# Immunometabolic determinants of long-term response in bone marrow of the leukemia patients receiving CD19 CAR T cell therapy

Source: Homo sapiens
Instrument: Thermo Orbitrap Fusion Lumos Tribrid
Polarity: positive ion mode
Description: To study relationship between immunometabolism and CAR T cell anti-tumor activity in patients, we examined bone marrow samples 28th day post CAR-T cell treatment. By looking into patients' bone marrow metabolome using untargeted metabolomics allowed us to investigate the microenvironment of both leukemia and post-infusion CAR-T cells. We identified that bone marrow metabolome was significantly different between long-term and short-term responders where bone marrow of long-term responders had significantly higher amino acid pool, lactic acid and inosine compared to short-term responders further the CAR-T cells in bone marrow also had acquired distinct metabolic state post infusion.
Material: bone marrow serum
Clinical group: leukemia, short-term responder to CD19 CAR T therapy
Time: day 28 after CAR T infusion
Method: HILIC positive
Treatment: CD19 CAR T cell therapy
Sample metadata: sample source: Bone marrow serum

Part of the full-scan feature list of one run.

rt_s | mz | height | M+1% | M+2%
2 | 338.3418 | 9.2e5 | 27 | -
2 | 253.1046 | 8.7e5 | - | -
2 | 149.0233 | 6.9e5 | - | -
2 | 255.0839 | 4.9e5 | - | -
2 | 163.1328 | 4.5e5 | - | -
2 | 283.0787 | 3.5e5 | - | -
2 | 327.0081 | 3.5e5 | - | -
2 | 328.2667 | 3.0e5 | - | -
2 | 98.9842 | 2.5e5 | - | -
2 | 136.0215 | 1.9e5 | - | -
2 | 282.2791 | 1.9e5 | - | -
2 | 169.0858 | 1.7e5 | - | -
2 | 221.1174 | 1.7e5 | - | -
3 | 114.0913 | 2.0e6 | 7 | -
3 | 285.0944 | 1.9e6 | - | -
3 | 194.1176 | 1.3e6 | - | -
3 | 271.0142 | 7.7e5 | - | -
3 | 276.1957 | 7.1e5 | 15 | -
3 | 311.1854 | 6.8e5 | 15 | -
3 | 172.1332 | 4.6e5 | - | -
3 | 109.1012 | 4.5e5 | - | -
3 | 149.0597 | 3.9e5 | - | -
3 | 391.2843 | 3.5e5 | - | -
3 | 135.0440 | 3.2e5 | - | -
3 | 170.1175 | 3.1e5 | - | -
3 | 346.2770 | 2.7e5 | - | -
3 | 163.0753 | 2.0e5 | - | -
3 | 193.1587 | 1.8e5 | - | -
3 | 256.2636 | 1.7e5 | - | -
3 | 227.1276 | 1.7e5 | - | -
3 | 181.1588 | 1.7e5 | - | -
3 | 228.1959 | 2.0e6 | 12 | -
3 | 102.1277 | 6.5e5 | - | -
3 | 232.9982 | 4.1e5 | - | -
3 | 191.1431 | 3.3e5 | - | -
3 | 294.2065 | 2.9e5 | - | -
3 | 250.1784 | 2.0e5 | - | -
3 | 270.2426 | 1.8e5 | - | -
4 | 294.1338 | 1.6e6 | 21 | -
4 | 266.1386 | 1.5e6 | - | -
4 | 244.1908 | 1.2e6 | 16 | -
4 | 97.0396 | 6.3e5 | - | -
4 | 380.1678 | 5.8e5 | - | -
4 | 198.1852 | 4.2e5 | - | -
4 | 199.0012 | 3.8e5 | - | -
4 | 301.0895 | 2.9e5 | - | -
4 | 267.0836 | 2.9e5 | - | -
4 | 92.0369 | 2.6e5 | - | -
4 | 130.0862 | 2.3e5 | - | -
4 | 211.1693 | 2.1e5 | - | -
4 | 403.1362 | 1.9e5 | - | -
4 | 230.1751 | 1.9e5 | - | -
4 | 115.0753 | 1.7e5 | - | -
5 | 214.9875 | 2.8e5 | - | -
5 | 212.1645 | 2.8e5 | - | -
5 | 286.0979 | 2.8e5 | - | -
5 | 198.1488 | 2.1e5 | - | -
5 | 112.0757 | 4.9e5 | - | -
5 | 264.1728 | 3.7e5 | - | -
6 | 178.2879 | 4.3e5 | - | -
6 | 83.0603 | 1.8e6 | - | -
6 | 222.1126 | 5.0e5 | - | -
6 | 203.0620 | 4.2e5 | - | -
6 | 248.1282 | 3.7e5 | - | -
6 | 106.0862 | 2.9e5 | - | -
6 | 168.9825 | 2.7e5 | - | -
6 | 247.1668 | 2.2e5 | - | -
6 | 214.1801 | 1.6e5 | - | -
7 | 148.0968 | 4.6e5 | - | -
8 | 124.0869 | 1.6e6 | - | -
9 | 242.2116 | 2.1e5 | - | -
9 | 363.1802 | 1.9e5 | - | -
9 | 83.0603 | 1.8e6 | - | -
10 | 537.1913 | 2.9e5 | - | -
10 | 178.2906 | 2.3e5 | - | -
11 | 114.0913 | 1.2e6 | - | -
11 | 381.1709 | 1.8e5 | - | -
11 | 193.0064 | 1.7e5 | - | -
12 | 356.1679 | 4.2e5 | - | -
13 | 264.1809 | 1.8e5 | - | -
13 | 124.0869 | 1.6e6 | - | -
14 | 83.0603 | 1.9e6 | - | -
15 | 74.0964 | 1.4e6 | - | -
16 | 97.0396 | 6.2e5 | - | -
16 | 264.1381 | 1.8e5 | - | -
16 | 332.1492 | 1.8e5 | - | -
18 | 102.1277 | 7.0e5 | 10 | -
18 | 279.0933 | 3.5e5 | - | -
19 | 74.0964 | 1.6e6 | - | -
20 | 254.0180 | 1.8e5 | - | -
20 | 274.2740 | 1.8e5 | - | -
21 | 126.1364 | 7.9e5 | - | -
22 | 124.0869 | 1.6e6 | - | -
22 | 264.1809 | 1.7e5 | - | -
22 | 80.1310 | 5.6e5 | - | -
23 | 147.0805 | 3.7e5 | - | -
23 | 338.1576 | 3.4e5 | - | -
23 | 178.2880 | 3.2e5 | - | -
23 | 74.0964 | 1.6e6 | 6 | -
24 | 124.0869 | 1.7e6 | - | -
24 | 114.0913 | 1.1e6 | - | -
24 | 230.1400 | 3.2e5 | - | -
24 | 208.9986 | 2.1e5 | - | -
24 | 446.1808 | 2.0e5 | - | -
26 | 217.1047 | 5.1e5 | - | -
26 | 144.9822 | 4.8e5 | - | -
26 | 104.9923 | 4.7e5 | - | -
26 | 268.9984 | 4.5e5 | - | -
26 | 186.9950 | 3.5e5 | - | -
26 | 158.9640 | 2.5e5 | - | -
26 | 272.1501 | 1.6e5 | - | -
27 | 308.2797 | 2.4e5 | - | -
28 | 350.1577 | 4.2e5 | - | -
28 | 250.0253 | 4.1e5 | - | -
29 | 97.0396 | 5.5e5 | - | -
29 | 264.1728 | 5.3e5 | - | -
30 | 377.1663 | 1.1e6 | - | -
30 | 81.0447 | 5.2e5 | - | -
30 | 210.0091 | 2.7e5 | - | -
30 | 250.1439 | 1.7e5 | - | -
30 | 83.0604 | 2.1e6 | - | -
30 | 266.1654 | 9.6e5 | - | -
30 | 267.1421 | 2.8e5 | - | -
30 | 137.0709 | 1.9e5 | - | -
30 | 296.1317 | 1.9e5 | - | -
30 | 277.1546 | 1.8e5 | - | -
31 | 124.0869 | 1.5e6 | - | -
31 | 128.1070 | 5.0e5 | - | -
31 | 147.0553 | 4.2e5 | - | -
31 | 125.0709 | 3.7e5 | - | -
34 | 83.0603 | 1.9e6 | - | -
35 | 179.1179 | 1.9e5 | - | -
36 | 533.2545 | 7.4e5 | - | -
36 | 83.0604 | 2.0e6 | 6 | -
37 | 268.9984 | 2.8e5 | - | -
37 | 114.0913 | 1.2e6 | - | -
39 | 300.2017 | 1.9e5 | - | -
39 | 378.1698 | 3.4e5 | - | -
40 | 229.0038 | 1.4e6 | - | -
40 | 88.0757 | 3.9e5 | - | -
40 | 211.9932 | 3.8e5 | - | -
40 | 178.2904 | 2.0e5 | - | -
40 | 214.1437 | 1.9e5 | - | -
41 | 416.2644 | 2.9e5 | 28 | -
41 | 264.1809 | 2.1e5 | - | -
41 | 491.2830 | 1.7e5 | - | -
42 | 262.1441 | 6.6e5 | - | -
43 | 138.0913 | 3.9e5 | - | -
43 | 335.0108 | 2.8e5 | - | -
43 | 156.1383 | 2.6e5 | - | -
44 | 351.1146 | 1.9e6 | 22 | 31
44 | 149.0961 | 1.8e6 | - | -
44 | 369.1252 | 9.5e5 | 18 | 24
44 | 147.0441 | 6.7e5 | - | -
44 | 279.1421 | 5.1e5 | - | -
44 | 228.0198 | 4.3e5 | - | -
44 | 261.1600 | 3.6e5 | - | -
44 | 391.1072 | 3.0e5 | - | -
44 | 402.1470 | 2.3e5 | - | -
44 | 165.9829 | 1.9e5 | - | -
44 | 109.0760 | 1.6e5 | - | -
45 | 173.0597 | 1.3e6 | 10 | -
45 | 466.1083 | 1.3e6 | 25 | 35
45 | 102.1277 | 7.4e5 | - | -
45 | 125.0152 | 4.5e5 | - | -
45 | 166.0975 | 4.4e5 | - | -
45 | 191.0622 | 2.9e5 | - | -
45 | 392.1414 | 1.9e5 | - | -
45 | 97.0396 | 5.3e5 | - | -
46 | 367.1094 | 1.4e6 | 21 | 29
46 | 465.0767 | 7.4e5 | - | -
46 | 447.0664 | 5.1e5 | - | -
46 | 429.3725 | 3.4e5 | - | -
46 | 207.1240 | 2.6e5 | - | -
46 | 146.9804 | 2.4e5 | - | -
46 | 288.2535 | 1.7e6 | - | -
46 | 74.0964 | 1.6e6 | - | -
46 | 114.0913 | 1.3e6 | - | -
46 | 511.3448 | 3.8e5 | - | -
46 | 491.2895 | 3.0e5 | - | -
46 | 287.0912 | 2.9e5 | - | -
47 | 249.1598 | 2.9e5 | - | -
47 | 251.1853 | 2.5e5 | - | -
47 | 203.0009 | 6.1e5 | - | -
47 | 220.1333 | 5.7e5 | 18 | -
47 | 123.0440 | 2.3e5 | - | -
47 | 264.1380 | 1.7e5 | - | -
48 | 412.1788 | 9.5e5 | 21 | -
48 | 408.1476 | 6.6e5 | - | -
48 | 289.2569 | 3.4e5 | - | -
48 | 177.0910 | 2.9e5 | - | -
48 | 575.2553 | 2.4e5 | 36 | -
48 | 150.0994 | 2.2e5 | - | -
48 | 332.2220 | 2.0e5 | - | -
48 | 247.0884 | 1.9e5 | - | -
48 | 234.1490 | 1.9e5 | - | -
48 | 238.1439 | 6.2e5 | - | -
48 | 222.0432 | 2.4e5 | - | -
49 | 497.1142 | 1.8e6 | - | -
49 | 383.1043 | 7.5e5 | - | -
